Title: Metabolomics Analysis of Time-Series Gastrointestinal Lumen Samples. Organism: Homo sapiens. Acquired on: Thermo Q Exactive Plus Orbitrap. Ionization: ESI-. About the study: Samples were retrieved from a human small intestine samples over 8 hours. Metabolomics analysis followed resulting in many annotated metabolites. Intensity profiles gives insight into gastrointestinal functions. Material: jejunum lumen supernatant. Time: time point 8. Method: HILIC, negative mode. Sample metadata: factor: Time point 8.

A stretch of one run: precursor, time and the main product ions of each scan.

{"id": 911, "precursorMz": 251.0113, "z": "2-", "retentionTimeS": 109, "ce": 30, "productMz": [57.907, 64.874, 79.956, 160.414, 185.009, 195.946, 200.500, 203.522, 207.066, 211.033, 211.535, 251.011, 307.500, 310.145, 342.110, 394.124, 422.064], "ab": [6, 5, 100, 6, 5, 6, 7, 35, 7, 50, 7, 76, 5, 6, 9, 6, 10]}

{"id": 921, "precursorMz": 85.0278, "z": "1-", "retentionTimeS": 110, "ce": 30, "productMz": [84.950, 85.003, 85.028], "ab": [10, 15, 100]}

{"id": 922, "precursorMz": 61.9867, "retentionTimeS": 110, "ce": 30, "productMz": [61.987], "ab": [100]}

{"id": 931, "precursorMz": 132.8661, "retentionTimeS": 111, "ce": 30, "productMz": [60.495, 60.774, 111.016, 116.181, 132.866], "ab": [2, 3, 3, 3, 100]}

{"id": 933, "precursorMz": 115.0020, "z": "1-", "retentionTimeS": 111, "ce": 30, "productMz": [71.012, 115.002], "ab": [100, 6]}

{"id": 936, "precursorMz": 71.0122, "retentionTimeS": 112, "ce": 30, "productMz": [54.216, 71.012], "ab": [5, 100]}

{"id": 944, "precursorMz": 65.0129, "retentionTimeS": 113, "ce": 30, "productMz": [64.005, 65.013], "ab": [1, 100]}

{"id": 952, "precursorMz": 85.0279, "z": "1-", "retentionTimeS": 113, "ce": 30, "productMz": [55.126, 67.777, 79.879, 85.028], "ab": [13, 14, 14, 100]}

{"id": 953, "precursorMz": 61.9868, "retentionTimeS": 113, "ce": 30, "productMz": [61.987], "ab": [100]}

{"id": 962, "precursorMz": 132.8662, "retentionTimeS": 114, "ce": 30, "productMz": [55.347, 69.491, 71.680, 77.091, 93.197, 132.866], "ab": [2, 2, 2, 2, 2, 100]}

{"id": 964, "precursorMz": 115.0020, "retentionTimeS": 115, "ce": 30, "productMz": [71.012, 71.879, 90.112], "ab": [100, 6, 6]}

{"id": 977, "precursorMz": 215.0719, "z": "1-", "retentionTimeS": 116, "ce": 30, "productMz": [129.035, 215.072], "ab": [87, 100]}

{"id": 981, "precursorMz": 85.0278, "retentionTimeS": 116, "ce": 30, "productMz": [66.169, 80.827, 85.028], "ab": [53, 51, 100]}

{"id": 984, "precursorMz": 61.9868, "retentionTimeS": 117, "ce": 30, "productMz": [61.987], "ab": [100]}

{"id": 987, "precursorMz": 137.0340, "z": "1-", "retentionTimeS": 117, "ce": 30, "productMz": [71.005, 93.044, 110.100, 135.044, 137.034], "ab": [11, 100, 12, 20, 15]}

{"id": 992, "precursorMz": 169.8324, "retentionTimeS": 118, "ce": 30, "productMz": [132.866, 134.864, 169.832], "ab": [32, 100, 29]}

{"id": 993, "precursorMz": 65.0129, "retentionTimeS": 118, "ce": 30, "productMz": [64.005, 64.985, 65.013], "ab": [4, 1, 100]}

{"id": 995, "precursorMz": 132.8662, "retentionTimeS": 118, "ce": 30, "productMz": [78.871, 132.866], "ab": [1, 100]}

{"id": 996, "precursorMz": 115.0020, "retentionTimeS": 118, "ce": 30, "productMz": [52.781, 53.253, 61.896, 71.012, 73.570], "ab": [12, 11, 12, 100, 13]}

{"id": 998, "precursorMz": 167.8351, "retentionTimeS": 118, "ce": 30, "productMz": [132.866, 167.835], "ab": [100, 20]}

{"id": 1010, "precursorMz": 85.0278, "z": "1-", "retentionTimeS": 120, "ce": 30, "productMz": [50.344, 51.681, 58.396, 66.276, 85.028], "ab": [39, 42, 36, 42, 100]}

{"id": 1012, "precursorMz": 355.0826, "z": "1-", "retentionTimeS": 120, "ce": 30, "productMz": [57.087, 111.043, 199.041, 309.700, 355.083], "ab": [1, 2, 3, 1, 100]}

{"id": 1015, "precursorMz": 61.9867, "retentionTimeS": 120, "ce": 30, "productMz": [61.987], "ab": [100]}

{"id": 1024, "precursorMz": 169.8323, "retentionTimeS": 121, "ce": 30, "productMz": [132.866, 134.864, 169.832], "ab": [30, 100, 25]}

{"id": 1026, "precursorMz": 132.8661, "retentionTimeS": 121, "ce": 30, "productMz": [91.595, 93.433, 115.002, 132.866], "ab": [1, 1, 2, 100]}

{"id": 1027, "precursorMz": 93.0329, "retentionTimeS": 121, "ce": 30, "productMz": [59.067, 67.043, 69.964, 93.033], "ab": [6, 6, 6, 100]}

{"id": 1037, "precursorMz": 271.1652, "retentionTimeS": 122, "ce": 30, "productMz": [53.710, 55.161, 80.478, 81.674, 136.679, 191.033, 203.372, 252.396], "ab": [58, 61, 71, 63, 69, 100, 96, 68]}

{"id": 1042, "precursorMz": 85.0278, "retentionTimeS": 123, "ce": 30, "productMz": [52.308, 64.448, 85.028], "ab": [62, 51, 100]}

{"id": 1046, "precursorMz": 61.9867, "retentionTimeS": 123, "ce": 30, "productMz": [61.987], "ab": [100]}

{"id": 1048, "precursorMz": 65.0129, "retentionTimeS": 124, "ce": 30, "productMz": [58.018, 65.013], "ab": [1, 100]}

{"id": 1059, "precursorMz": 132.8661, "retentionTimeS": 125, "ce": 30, "productMz": [66.108, 115.002, 132.866], "ab": [2, 4, 100]}

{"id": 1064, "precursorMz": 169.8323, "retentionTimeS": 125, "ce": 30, "productMz": [132.866, 134.864, 169.832], "ab": [32, 100, 26]}

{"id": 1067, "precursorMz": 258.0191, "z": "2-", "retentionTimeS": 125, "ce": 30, "productMz": [70.348, 71.036, 74.601, 79.956, 80.414, 104.899, 135.999, 210.528, 211.032, 218.040, 219.843, 221.841, 258.019, 260.477, 276.427, 283.567, 286.416, 362.822, 393.993, 435.074], "ab": [4, 4, 5, 100, 4, 4, 5, 61, 5, 23, 9, 38, 47, 6, 5, 5, 5, 5, 5, 6]}

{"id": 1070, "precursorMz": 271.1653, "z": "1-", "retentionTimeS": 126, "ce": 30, "productMz": [53.590, 79.282, 110.380, 162.147, 181.522], "ab": [74, 90, 78, 77, 100]}

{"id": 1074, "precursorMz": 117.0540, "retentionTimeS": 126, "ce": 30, "productMz": [71.048, 90.022, 99.924, 104.936, 117.054], "ab": [33, 8, 100, 8, 13]}

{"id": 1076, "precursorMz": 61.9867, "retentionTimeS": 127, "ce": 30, "productMz": [61.987], "ab": [100]}

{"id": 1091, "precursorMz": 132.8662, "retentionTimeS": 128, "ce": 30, "productMz": [66.931, 71.012, 115.918, 117.887, 132.866], "ab": [2, 2, 2, 2, 100]}

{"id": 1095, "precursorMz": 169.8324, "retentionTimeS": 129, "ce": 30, "productMz": [132.866, 134.864, 169.832], "ab": [34, 100, 28]}

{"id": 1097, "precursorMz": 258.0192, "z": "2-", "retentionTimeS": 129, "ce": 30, "productMz": [50.716, 50.861, 56.767, 79.956, 93.808, 200.332, 200.350, 210.528, 211.030, 218.041, 219.844, 221.388, 221.841, 258.019, 435.072, 436.083, 515.417], "ab": [3, 4, 3, 100, 4, 5, 5, 65, 8, 37, 9, 4, 31, 49, 13, 7, 4]}

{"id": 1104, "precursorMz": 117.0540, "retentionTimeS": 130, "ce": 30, "productMz": [71.049, 99.924, 103.045, 117.054], "ab": [47, 100, 9, 17]}

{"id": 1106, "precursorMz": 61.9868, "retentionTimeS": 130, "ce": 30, "productMz": [61.987], "ab": [100]}

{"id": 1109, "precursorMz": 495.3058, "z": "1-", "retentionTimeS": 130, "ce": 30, "productMz": [61.987, 432.312], "ab": [100, 4]}

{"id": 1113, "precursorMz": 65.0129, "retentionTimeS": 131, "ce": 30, "productMz": [56.978, 65.013], "ab": [1, 100]}

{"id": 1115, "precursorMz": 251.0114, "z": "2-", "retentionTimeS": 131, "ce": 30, "productMz": [61.987, 79.956, 137.023, 201.076, 203.521, 211.033, 211.534, 251.011, 342.110, 421.058, 422.064], "ab": [7, 100, 5, 5, 17, 66, 11, 57, 10, 8, 15]}

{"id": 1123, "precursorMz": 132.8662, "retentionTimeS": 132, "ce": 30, "productMz": [79.469, 97.327, 106.863, 132.866], "ab": [2, 2, 2, 100]}

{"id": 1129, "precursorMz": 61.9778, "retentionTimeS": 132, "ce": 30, "productMz": [61.987], "ab": [100]}

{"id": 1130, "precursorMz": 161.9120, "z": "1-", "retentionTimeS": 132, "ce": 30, "productMz": [61.987, 115.919, 161.912], "ab": [25, 100, 27]}

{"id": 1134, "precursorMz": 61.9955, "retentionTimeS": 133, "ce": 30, "productMz": [61.987], "ab": [100]}

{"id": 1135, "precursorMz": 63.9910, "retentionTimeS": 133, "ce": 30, "productMz": [63.991], "ab": [100]}

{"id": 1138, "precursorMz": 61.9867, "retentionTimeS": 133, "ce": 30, "productMz": [61.987], "ab": [100]}

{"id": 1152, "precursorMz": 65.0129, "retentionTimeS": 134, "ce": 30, "productMz": [64.005, 65.013], "ab": [1, 100]}
